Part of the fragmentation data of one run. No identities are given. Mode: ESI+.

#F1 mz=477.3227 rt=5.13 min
365.196 17
366.201 4
417.300 5
477.319 100

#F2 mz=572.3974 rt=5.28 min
248.128 7
266.137 6
288.122 5
348.140 2
400.246 6
460.265 11
461.279 4
512.373 9
513.373 4
572.393 100

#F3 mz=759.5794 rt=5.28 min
279.163 5
391.281 54
392.286 14
757.519 100
758.022 63

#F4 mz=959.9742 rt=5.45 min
955.568 65
956.572 100
957.573 50

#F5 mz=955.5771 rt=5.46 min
953.562 3
955.567 100

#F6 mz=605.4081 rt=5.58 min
207.062 8
225.075 7
433.256 11
493.277 8
494.276 5
545.384 15
546.390 5
602.436 7
603.436 5
605.401 100

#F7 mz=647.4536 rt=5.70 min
423.201 5
535.329 10
536.330 3
647.453 100

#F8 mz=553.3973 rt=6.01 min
263.200 4
313.183 100
314.185 12
315.181 4
553.391 39

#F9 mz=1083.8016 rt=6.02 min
313.183 33
314.184 4
553.393 100
554.394 23
555.392 7

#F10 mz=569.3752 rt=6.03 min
226.949 100

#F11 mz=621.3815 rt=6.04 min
263.196 5
313.181 81
314.181 18
315.181 5
553.389 100
554.393 34
555.389 14

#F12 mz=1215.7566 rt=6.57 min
226.954 2
1215.747 100

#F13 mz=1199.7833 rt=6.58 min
675.357 1
921.586 1
1197.774 1
1199.772 100

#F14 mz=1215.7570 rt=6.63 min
362.931 1
1215.746 100

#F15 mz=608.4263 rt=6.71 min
226.946 5
608.420 100

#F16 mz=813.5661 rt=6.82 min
757.515 2
813.560 100

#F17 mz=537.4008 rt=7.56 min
369.204 1
537.394 100

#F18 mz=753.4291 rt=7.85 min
685.447 8
693.349 14
694.358 10
695.347 8
696.349 6
709.382 100
710.384 68
711.383 72
712.384 29
713.388 11

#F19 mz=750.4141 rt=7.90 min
653.322 3
693.352 11
694.358 7
695.352 5
709.383 100
710.386 46
711.381 53
712.383 15

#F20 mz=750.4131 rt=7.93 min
653.321 2
693.352 9
694.351 4
695.350 5
709.382 100
710.385 47
711.381 42
712.384 10

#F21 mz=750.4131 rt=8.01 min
653.314 4
693.352 6
694.353 4
695.344 5
709.380 100
710.384 55
711.380 43
712.382 11

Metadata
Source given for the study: Actnobacteria
MS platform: Bruker micrOTOF-QII
Study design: A survey of about 1000 marine Actinobacteria strains from a culture collection, each profiled by LC-MS of culture extracts. Each run is a different strain, so the design has no replicated comparison groups.
Preparation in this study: Marine actinobacterial strains cultured and extracted; analysed by LC-MS on a Bruker micrOTOF-QII.
Sample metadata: method: Bruker micrOTOF-QII LC-MS; strain: CNB532
Project: Actinobacteria - 1000Strains
